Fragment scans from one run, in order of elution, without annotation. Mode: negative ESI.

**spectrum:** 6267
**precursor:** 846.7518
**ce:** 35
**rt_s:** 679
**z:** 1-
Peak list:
752.271[12]
718.709[11]
643.311[10]
496.726[11]
461.542[10]
455.932[13]
449.330[10]
290.351[9]
290.330[10]
281.247[100]
210.036[9]
159.909[7]
128.000[7]
114.886[8]
//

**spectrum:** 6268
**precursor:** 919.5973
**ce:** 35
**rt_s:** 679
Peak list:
873.699[37]
741.604[100]
609.507[5]
//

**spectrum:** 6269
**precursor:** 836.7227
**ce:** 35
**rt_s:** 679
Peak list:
790.609[51]
774.577[5]
700.560[100]
699.557[15]
//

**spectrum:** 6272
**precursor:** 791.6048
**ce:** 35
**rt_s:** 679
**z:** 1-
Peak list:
745.598[68]
727.859[7]
655.549[100]
627.517[31]
343.938[8]
276.165[8]
204.097[7]
178.803[7]
104.857[6]
103.954[5]
98.992[4]
//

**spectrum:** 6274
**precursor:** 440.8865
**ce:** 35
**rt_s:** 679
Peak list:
390.050[11]
313.074[11]
304.912[100]
174.955[83]
147.171[9]
146.960[32]
142.983[10]
86.884[10]
71.981[10]
//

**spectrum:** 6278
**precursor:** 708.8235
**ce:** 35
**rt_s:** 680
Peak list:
703.816[58]
624.420[44]
300.902[54]
269.796[47]
260.742[39]
232.915[77]
192.865[47]
174.956[100]
173.164[45]
164.927[96]
92.094[48]
//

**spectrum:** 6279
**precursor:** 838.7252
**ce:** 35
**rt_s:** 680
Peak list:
792.609[63]
740.108[13]
702.559[100]
701.559[21]
700.559[23]
489.794[11]
466.035[14]
432.180[10]
325.086[11]
245.081[9]
217.247[9]
164.844[8]
142.943[7]
139.052[8]
//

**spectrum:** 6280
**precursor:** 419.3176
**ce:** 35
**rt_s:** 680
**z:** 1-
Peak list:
369.789[31]
357.281[100]
351.113[30]
210.088[34]
148.949[29]
104.848[33]
89.024[46]
84.006[27]
73.881[30]
//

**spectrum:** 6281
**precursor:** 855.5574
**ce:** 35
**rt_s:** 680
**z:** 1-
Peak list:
851.416[82]
499.521[77]
489.549[76]
406.733[73]
340.933[71]
267.203[76]
258.885[72]
254.920[66]
224.027[100]
222.770[71]
211.969[69]
190.993[72]
183.959[64]
157.018[68]
//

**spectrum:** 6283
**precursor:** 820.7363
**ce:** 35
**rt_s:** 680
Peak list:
511.368[32]
350.169[32]
260.835[29]
255.232[100]
253.865[30]
111.972[24]
107.854[20]
//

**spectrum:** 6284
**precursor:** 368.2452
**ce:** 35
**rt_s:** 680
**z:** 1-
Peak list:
363.258[42]
355.054[42]
347.778[42]
324.091[100]
293.026[43]
272.875[45]
224.076[50]
193.809[42]
183.049[51]
173.206[42]
120.063[41]
//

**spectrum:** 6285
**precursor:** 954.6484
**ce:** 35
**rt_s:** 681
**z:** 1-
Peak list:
910.542[5]
909.646[100]
819.581[22]
802.577[7]
777.544[31]
687.482[5]
660.060[5]
609.757[4]
564.913[5]
512.551[4]
506.112[4]
491.374[4]
168.957[4]
156.141[4]
//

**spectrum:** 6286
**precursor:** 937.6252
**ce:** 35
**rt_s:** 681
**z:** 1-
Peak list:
892.621[100]
517.129[11]
465.079[10]
328.931[10]
305.276[10]
258.137[11]
227.279[11]
216.127[10]
200.804[9]
159.915[8]
//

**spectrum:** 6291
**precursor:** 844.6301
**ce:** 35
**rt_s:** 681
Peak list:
815.347[100]
719.416[98]
591.063[81]
575.052[88]
408.288[81]
312.785[78]
276.943[77]
194.057[73]
156.891[67]
//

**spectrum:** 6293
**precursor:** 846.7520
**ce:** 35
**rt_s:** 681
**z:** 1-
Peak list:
537.768[14]
320.075[12]
313.908[12]
310.853[12]
281.247[100]
280.183[13]
264.837[13]
168.846[11]
104.883[10]
//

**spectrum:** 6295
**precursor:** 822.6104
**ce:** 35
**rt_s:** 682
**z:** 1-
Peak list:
643.732[95]
448.383[100]
263.231[77]
213.886[84]
151.917[65]
103.082[50]
96.983[44]
94.958[55]
93.861[45]
//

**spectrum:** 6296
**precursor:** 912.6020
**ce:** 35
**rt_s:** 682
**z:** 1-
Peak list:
884.209[8]
866.597[100]
794.745[8]
776.547[23]
759.212[8]
755.879[9]
689.497[9]
614.232[8]
544.252[8]
462.213[7]
358.928[7]
210.755[6]
119.033[4]
97.111[3]
//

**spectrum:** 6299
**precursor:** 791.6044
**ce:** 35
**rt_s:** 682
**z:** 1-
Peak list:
745.599[91]
665.528[9]
655.549[100]
627.519[24]
554.304[9]
534.794[11]
373.916[9]
197.041[8]
174.866[11]
147.920[8]
//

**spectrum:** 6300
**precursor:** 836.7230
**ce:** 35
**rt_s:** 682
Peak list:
790.610[54]
700.560[100]
699.558[15]
//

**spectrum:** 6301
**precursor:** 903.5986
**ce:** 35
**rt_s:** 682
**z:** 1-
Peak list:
812.110[51]
686.320[51]
489.943[43]
278.262[50]
153.089[39]
151.948[36]
112.985[100]
//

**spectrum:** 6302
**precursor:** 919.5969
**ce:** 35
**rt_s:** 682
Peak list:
873.700[33]
741.604[100]
609.507[4]
//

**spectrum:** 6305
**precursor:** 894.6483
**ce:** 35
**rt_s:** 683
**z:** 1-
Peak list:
447.870[100]
187.929[76]
114.864[52]
108.941[50]
//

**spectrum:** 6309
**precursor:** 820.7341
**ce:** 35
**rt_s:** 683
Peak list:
619.963[77]
540.982[100]
250.162[78]
191.246[65]
168.799[66]
156.950[60]
152.134[61]
118.120[66]
118.051[56]
95.126[44]
//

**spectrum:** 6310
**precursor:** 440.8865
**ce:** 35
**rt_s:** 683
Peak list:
304.913[73]
209.089[11]
174.955[100]
146.960[37]
81.101[11]
//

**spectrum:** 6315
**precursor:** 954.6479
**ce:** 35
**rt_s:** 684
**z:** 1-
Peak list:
909.646[100]
857.221[4]
819.579[20]
777.544[34]
776.548[6]
741.723[5]
712.573[5]
655.360[6]
476.688[4]
474.215[5]
351.654[5]
316.677[4]
277.736[5]
264.931[5]
//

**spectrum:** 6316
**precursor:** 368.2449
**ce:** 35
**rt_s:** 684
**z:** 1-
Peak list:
326.698[31]
324.092[100]
296.097[43]
247.955[27]
224.076[42]
211.185[26]
181.034[32]
167.822[27]
111.092[29]
//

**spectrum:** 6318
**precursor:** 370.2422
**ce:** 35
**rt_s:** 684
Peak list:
213.832[28]
211.803[27]
202.190[22]
164.927[35]
112.985[100]
68.995[44]
67.912[24]
//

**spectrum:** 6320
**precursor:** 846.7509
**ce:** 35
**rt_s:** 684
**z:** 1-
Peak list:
493.206[61]
430.044[67]
395.735[56]
281.246[100]
141.905[45]
112.008[33]
103.861[30]
96.912[27]
92.078[26]
//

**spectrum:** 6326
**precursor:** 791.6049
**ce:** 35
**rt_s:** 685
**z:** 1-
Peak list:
745.599[59]
655.549[100]
631.357[11]
627.517[54]
381.098[11]
239.235[11]
229.113[9]
220.061[9]
181.054[9]
152.157[9]
136.826[6]
126.983[7]
114.028[6]
//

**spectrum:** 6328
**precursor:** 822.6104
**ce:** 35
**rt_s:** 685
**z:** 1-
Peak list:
261.089[100]
222.055[91]
159.919[73]
110.999[58]
//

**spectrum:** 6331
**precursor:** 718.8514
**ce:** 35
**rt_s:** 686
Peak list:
672.363[24]
635.200[26]
466.222[24]
385.348[20]
380.800[22]
373.434[20]
356.761[22]
310.930[31]
278.904[20]
242.943[58]
174.956[100]
121.129[19]
104.905[21]
//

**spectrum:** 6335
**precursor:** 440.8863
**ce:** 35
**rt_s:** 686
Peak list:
390.906[11]
368.776[9]
331.856[11]
327.832[10]
304.912[79]
296.213[10]
174.955[100]
146.960[36]
80.908[10]
67.045[10]
//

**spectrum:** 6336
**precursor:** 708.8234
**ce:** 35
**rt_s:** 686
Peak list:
628.623[34]
285.194[34]
174.956[100]
164.927[46]
117.146[38]
111.858[34]
//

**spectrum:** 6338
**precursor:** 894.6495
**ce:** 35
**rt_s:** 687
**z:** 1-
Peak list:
838.721[100]
301.808[89]
263.270[63]
128.065[47]
115.852[56]
97.980[41]
//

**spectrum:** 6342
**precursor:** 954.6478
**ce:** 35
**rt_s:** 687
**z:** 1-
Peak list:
944.296[13]
910.644[100]
892.628[13]
868.271[9]
820.583[22]
778.541[32]
694.010[9]
494.395[9]
184.071[7]
156.853[7]
131.134[6]
104.926[5]
104.101[5]
99.006[4]
//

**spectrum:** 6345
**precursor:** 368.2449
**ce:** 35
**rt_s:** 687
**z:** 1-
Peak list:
324.091[100]
296.097[48]
268.065[33]
224.076[62]
181.131[27]
122.111[24]
98.879[22]
84.011[24]
76.930[23]
//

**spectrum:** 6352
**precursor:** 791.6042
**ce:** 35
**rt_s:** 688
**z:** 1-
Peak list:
745.600[66]
682.811[15]
655.550[100]
627.518[43]
617.863[12]
616.037[12]
573.784[11]
554.996[12]
518.422[15]
299.971[12]
267.761[13]
267.742[13]
188.823[12]
104.919[12]
//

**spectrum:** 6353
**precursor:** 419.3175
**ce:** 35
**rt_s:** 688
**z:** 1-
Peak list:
373.268[30]
357.281[100]
211.839[29]
148.949[35]
89.024[50]
//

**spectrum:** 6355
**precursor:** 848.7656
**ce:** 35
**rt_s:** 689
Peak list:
821.973[31]
804.472[34]
802.662[55]
670.567[100]
669.563[48]
441.276[30]
404.873[27]
339.862[29]
281.247[41]
250.928[24]
238.026[24]
232.151[30]
179.001[24]
135.821[20]
//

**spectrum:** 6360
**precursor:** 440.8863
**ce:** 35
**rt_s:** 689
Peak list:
344.227[10]
304.912[62]
291.996[9]
287.184[9]
210.876[10]
174.955[100]
156.020[11]
146.960[19]
127.054[11]
//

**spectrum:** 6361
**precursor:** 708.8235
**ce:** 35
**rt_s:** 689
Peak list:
421.511[53]
384.223[41]
357.900[41]
311.374[43]
309.968[39]
304.701[41]
300.902[79]
216.106[51]
174.956[100]
118.963[41]
104.911[50]
90.996[36]
//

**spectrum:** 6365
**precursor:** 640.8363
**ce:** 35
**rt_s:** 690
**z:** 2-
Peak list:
1104.544[11]
432.586[9]
378.916[12]
368.888[21]
242.942[10]
232.913[21]
212.542[9]
209.450[8]
174.955[24]
173.405[100]
164.926[19]
150.404[8]
117.026[7]
115.270[7]
//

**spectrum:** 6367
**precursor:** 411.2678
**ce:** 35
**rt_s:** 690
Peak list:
251.924[82]
172.862[93]
139.006[87]
111.981[84]
78.918[100]
//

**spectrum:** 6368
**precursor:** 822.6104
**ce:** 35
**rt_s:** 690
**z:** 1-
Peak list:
552.248[79]
527.500[84]
496.551[76]
464.526[73]
344.705[100]
271.104[93]
255.233[74]
149.988[61]
123.158[57]
102.874[49]
97.957[45]
89.924[37]
//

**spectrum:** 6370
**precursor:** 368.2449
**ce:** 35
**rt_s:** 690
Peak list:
356.831[30]
324.091[100]
304.790[31]
296.096[41]
240.865[31]
224.076[51]
180.979[29]
67.016[27]
65.087[33]
//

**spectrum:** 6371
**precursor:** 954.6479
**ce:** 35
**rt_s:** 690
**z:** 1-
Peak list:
919.181[11]
910.645[100]
820.586[27]
778.545[42]
777.537[13]
686.520[13]
558.288[12]
507.817[11]
372.016[13]
279.960[12]
237.053[11]
214.879[10]
203.913[10]
179.975[9]
//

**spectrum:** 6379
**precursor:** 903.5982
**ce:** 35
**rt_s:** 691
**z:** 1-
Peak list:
667.228[100]
573.481[87]
567.924[84]
343.226[82]
327.783[78]
195.854[84]
191.107[86]
116.048[59]
113.901[57]
102.109[50]
//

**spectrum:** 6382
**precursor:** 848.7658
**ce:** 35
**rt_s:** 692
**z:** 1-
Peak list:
802.662[64]
670.568[78]
628.519[24]
621.244[24]
533.800[23]
516.479[21]
466.475[26]
334.009[20]
330.271[21]
281.247[100]
215.138[17]
189.875[20]
183.880[19]
178.213[19]
//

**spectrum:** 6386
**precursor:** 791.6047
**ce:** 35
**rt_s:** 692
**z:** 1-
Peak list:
745.599[71]
745.397[18]
740.184[13]
699.558[14]
655.549[100]
627.517[41]
307.082[11]
199.894[10]
168.146[9]
164.926[9]
153.147[9]
135.017[8]
116.861[7]
104.870[8]
//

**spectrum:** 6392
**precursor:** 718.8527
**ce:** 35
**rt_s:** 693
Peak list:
440.127[31]
378.919[54]
347.342[30]
331.744[24]
312.104[26]
310.930[32]
242.942[55]
174.956[100]
156.873[25]
105.952[22]
104.965[38]
//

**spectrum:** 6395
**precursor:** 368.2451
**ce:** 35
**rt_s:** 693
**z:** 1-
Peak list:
324.092[100]
235.063[36]
224.076[78]
149.175[31]
104.930[42]
98.972[34]
73.933[30]
//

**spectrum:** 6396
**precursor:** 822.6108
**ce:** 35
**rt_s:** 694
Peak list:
660.731[32]
622.016[29]
532.009[31]
448.067[31]
382.019[31]
314.932[27]
303.971[28]
279.226[28]
255.231[100]
229.970[25]
181.945[24]
167.845[23]
107.016[19]
98.861[15]
//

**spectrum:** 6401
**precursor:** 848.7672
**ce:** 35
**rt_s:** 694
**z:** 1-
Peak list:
804.635[100]
714.576[61]
712.604[60]
523.648[52]
424.409[48]
347.988[51]
271.023[53]
225.789[59]
215.836[49]
148.162[37]
137.043[36]
122.905[32]
121.016[43]
116.112[35]
//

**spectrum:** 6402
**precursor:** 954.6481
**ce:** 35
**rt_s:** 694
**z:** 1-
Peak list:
910.644[100]
858.636[8]
820.586[15]
796.153[9]
778.540[37]
402.300[8]
389.751[8]
370.244[8]
288.891[9]
255.841[8]
193.038[8]
171.194[7]
136.103[7]
104.966[7]
//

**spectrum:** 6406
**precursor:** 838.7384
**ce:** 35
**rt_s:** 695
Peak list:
792.608[77]
702.559[100]
701.560[34]
700.559[24]
631.423[14]
332.706[11]
300.319[10]
286.026[11]
218.881[11]
208.045[9]
193.888[9]
118.098[7]
//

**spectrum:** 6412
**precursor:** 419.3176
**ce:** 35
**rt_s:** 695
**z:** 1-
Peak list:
388.176[25]
377.978[23]
361.980[31]
357.282[100]
299.962[26]
289.748[29]
261.287[26]
148.956[25]
148.949[31]
89.024[47]
86.011[26]
75.013[22]
//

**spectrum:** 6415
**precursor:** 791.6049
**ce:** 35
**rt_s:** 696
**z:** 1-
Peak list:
745.599[67]
655.550[100]
627.518[34]
184.052[9]
114.984[6]
105.948[5]
//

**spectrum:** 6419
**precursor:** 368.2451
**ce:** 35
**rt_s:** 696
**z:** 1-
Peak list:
324.092[100]
308.320[25]
296.097[42]
224.076[55]
199.045[29]
//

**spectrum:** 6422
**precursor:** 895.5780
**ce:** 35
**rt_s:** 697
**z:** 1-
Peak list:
849.572[100]
841.790[29]
500.332[26]
484.183[26]
472.131[32]
444.301[28]
344.770[31]
136.914[23]
119.054[23]
//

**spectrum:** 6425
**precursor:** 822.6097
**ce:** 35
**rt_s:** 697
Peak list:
611.757[94]
478.070[100]
161.804[93]
159.031[88]
//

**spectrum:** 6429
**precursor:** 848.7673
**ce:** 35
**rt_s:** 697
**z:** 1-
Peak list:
802.663[27]
709.542[21]
698.487[18]
670.569[26]
628.519[23]
589.169[17]
492.041[18]
344.188[17]
314.971[17]
289.008[16]
286.891[15]
281.247[100]
137.949[15]
104.906[16]
//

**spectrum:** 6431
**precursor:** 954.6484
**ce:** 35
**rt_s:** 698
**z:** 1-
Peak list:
909.646[100]
819.582[22]
802.576[6]
777.544[35]
776.550[7]
632.227[5]
515.893[5]
241.169[4]
237.296[5]
184.985[5]
101.075[4]
//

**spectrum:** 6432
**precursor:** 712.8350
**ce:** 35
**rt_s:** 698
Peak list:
686.214[23]
355.088[23]
304.915[100]
265.704[23]
253.876[24]
252.051[23]
191.004[26]
188.120[25]
174.956[31]
154.084[25]
109.985[24]
102.010[22]
101.048[24]
//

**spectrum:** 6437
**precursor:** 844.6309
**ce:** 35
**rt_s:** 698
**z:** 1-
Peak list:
741.076[64]
651.092[62]
627.523[100]
547.341[65]
532.389[60]
524.672[58]
286.863[68]
231.214[52]
202.770[61]
184.212[52]
167.972[45]
159.154[54]
//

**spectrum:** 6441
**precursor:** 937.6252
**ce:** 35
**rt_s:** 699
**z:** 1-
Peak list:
893.620[100]
872.305[19]
833.493[17]
398.660[15]
179.860[11]
146.168[9]
127.864[9]
//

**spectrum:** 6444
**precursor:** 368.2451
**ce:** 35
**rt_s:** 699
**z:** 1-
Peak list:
324.092[100]
307.088[33]
296.097[42]
248.779[34]
224.076[38]
168.961[35]
132.108[32]
//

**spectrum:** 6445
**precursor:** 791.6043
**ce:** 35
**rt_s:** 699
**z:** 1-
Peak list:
745.599[62]
655.549[100]
627.517[38]
385.823[12]
350.252[11]
304.355[11]
272.290[15]
223.897[10]
197.782[10]
160.102[8]
158.039[9]
141.036[9]
139.866[9]
92.932[6]
//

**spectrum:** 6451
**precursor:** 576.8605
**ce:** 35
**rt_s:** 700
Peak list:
461.200[13]
412.409[12]
392.415[13]
372.326[12]
304.913[100]
275.202[11]
262.880[13]
261.964[14]
174.955[76]
99.121[10]
//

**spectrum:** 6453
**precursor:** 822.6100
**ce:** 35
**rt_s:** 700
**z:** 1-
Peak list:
548.981[100]
260.824[87]
183.055[83]
105.999[62]
105.012[57]
104.957[95]
//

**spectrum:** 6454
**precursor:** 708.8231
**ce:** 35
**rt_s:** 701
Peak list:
381.290[31]
377.758[35]
368.890[70]
232.914[46]
175.103[32]
174.956[100]
171.953[35]
164.927[70]
104.902[40]
85.038[36]
//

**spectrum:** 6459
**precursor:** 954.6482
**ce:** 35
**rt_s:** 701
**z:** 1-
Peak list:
910.645[100]
820.586[23]
778.545[38]
628.774[9]
595.002[9]
367.971[9]
343.310[10]
288.891[8]
218.864[9]
167.861[7]
140.877[7]
123.987[7]
104.993[6]
//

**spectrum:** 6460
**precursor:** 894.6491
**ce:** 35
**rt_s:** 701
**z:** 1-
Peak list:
748.990[99]
742.442[98]
540.454[94]
498.708[98]
441.955[100]
376.985[83]
376.864[73]
374.975[73]
341.150[86]
145.981[68]
116.142[52]
110.125[48]
105.000[48]
//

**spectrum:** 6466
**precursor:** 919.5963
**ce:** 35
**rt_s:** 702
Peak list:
873.700[37]
741.604[100]
609.507[5]
//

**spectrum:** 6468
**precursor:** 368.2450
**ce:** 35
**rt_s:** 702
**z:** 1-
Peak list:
326.995[44]
324.091[92]
300.289[43]
224.076[100]
205.966[49]
147.112[45]
65.024[44]
//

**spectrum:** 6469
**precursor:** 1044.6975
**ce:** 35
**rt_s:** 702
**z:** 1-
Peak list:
908.640[100]
866.596[95]
776.550[33]
658.295[21]
557.597[20]
369.068[21]
366.372[21]
364.284[19]
230.113[20]
181.952[18]
177.962[19]
174.941[21]
132.134[19]
105.023[18]
//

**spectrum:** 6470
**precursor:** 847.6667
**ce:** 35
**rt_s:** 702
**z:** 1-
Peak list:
801.661[100]
728.252[21]
677.209[23]
676.462[21]
669.566[78]
627.518[80]
335.289[19]
207.165[19]
130.847[15]
105.001[17]
104.106[16]
99.898[11]
//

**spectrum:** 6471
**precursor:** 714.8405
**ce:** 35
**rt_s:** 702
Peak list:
711.713[75]
648.468[62]
579.477[64]
314.675[70]
306.919[100]
227.148[79]
153.820[63]
123.089[78]
112.985[77]
//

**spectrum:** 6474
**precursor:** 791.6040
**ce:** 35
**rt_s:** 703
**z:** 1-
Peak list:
745.600[66]
745.399[13]
655.549[100]
627.517[40]
485.532[8]
398.908[7]
218.044[7]
103.006[4]
99.137[5]
//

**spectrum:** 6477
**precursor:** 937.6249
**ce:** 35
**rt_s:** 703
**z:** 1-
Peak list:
893.622[100]
761.523[18]
639.922[16]
426.808[12]
392.012[13]
310.758[12]
220.743[11]
103.968[8]
//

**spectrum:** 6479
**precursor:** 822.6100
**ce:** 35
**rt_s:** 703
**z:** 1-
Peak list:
796.666[80]
665.012[99]
589.191[100]
472.529[89]
183.872[68]
104.959[53]
97.933[38]
//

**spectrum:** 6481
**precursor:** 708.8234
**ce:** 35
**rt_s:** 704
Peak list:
368.888[45]
358.174[25]
358.145[26]
313.378[29]
306.920[25]
300.901[37]
232.915[38]
192.086[27]
174.956[100]
164.927[75]
116.879[27]
81.996[24]
//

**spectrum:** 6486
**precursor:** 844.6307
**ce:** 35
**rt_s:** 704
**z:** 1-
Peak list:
593.608[94]
509.034[96]
500.782[88]
402.160[87]
362.321[87]
285.867[100]
237.277[86]
100.865[52]
97.937[50]
95.859[41]
//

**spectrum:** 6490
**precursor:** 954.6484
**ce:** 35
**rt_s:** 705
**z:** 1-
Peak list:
910.646[100]
892.623[12]
820.583[24]
778.541[42]
688.485[9]
499.498[8]
378.153[9]
334.814[8]
133.144[6]
122.865[5]
104.099[5]
103.853[4]
//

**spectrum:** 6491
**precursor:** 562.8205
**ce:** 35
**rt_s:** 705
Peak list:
481.348[29]
398.224[32]
342.215[30]
174.955[35]
166.099[31]
164.926[100]
154.897[27]
126.106[29]
112.985[48]
104.972[41]
//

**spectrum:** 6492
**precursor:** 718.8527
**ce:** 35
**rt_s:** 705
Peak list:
672.365[24]
554.006[28]
378.917[30]
344.727[22]
311.672[24]
245.724[23]
242.943[29]
219.118[23]
174.956[100]
164.902[22]
117.145[25]
83.928[22]
//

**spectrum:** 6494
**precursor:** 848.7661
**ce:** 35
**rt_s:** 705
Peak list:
802.662[66]
670.568[100]
669.559[30]
628.522[26]
627.518[29]
420.171[30]
325.269[24]
252.223[25]
249.200[25]
132.035[18]
127.012[16]
104.969[17]
104.927[13]
//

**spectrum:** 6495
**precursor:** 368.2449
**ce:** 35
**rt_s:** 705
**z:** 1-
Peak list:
324.091[100]
296.097[71]
224.076[43]
211.906[27]
104.906[28]
//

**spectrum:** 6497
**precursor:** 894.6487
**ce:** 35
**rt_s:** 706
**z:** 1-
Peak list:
434.783[100]
414.905[88]
239.899[80]
169.916[69]
137.860[59]
94.928[45]
//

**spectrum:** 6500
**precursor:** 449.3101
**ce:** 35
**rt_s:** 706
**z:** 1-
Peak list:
318.775[17]
173.412[43]
173.402[100]
125.580[15]
103.836[14]
100.083[15]
99.224[15]
92.360[15]
86.223[17]
71.978[15]
//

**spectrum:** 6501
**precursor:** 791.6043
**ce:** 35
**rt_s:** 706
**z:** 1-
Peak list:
745.601[62]
745.397[12]
655.549[100]
627.520[23]
523.939[8]
513.259[8]
411.259[7]
310.153[7]
298.703[8]
268.987[8]
264.303[7]
231.817[7]
149.056[7]
126.155[7]
//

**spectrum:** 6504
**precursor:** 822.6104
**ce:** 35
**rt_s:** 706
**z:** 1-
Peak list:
676.184[100]
474.923[93]
387.216[84]
371.387[84]
166.093[67]
144.105[68]
135.023[60]
120.846[53]
115.122[56]
112.050[60]
96.124[45]
//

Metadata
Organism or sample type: Homo sapiens
Acquired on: Obitrap ID-X Tribrid
Clinical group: deceased body donor
Time: 2-10 days (fresh, pre-placement)
Method: HILIC, negative ESI, metabolomics
Material: tibial bone
Decomposition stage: Fresh
Title: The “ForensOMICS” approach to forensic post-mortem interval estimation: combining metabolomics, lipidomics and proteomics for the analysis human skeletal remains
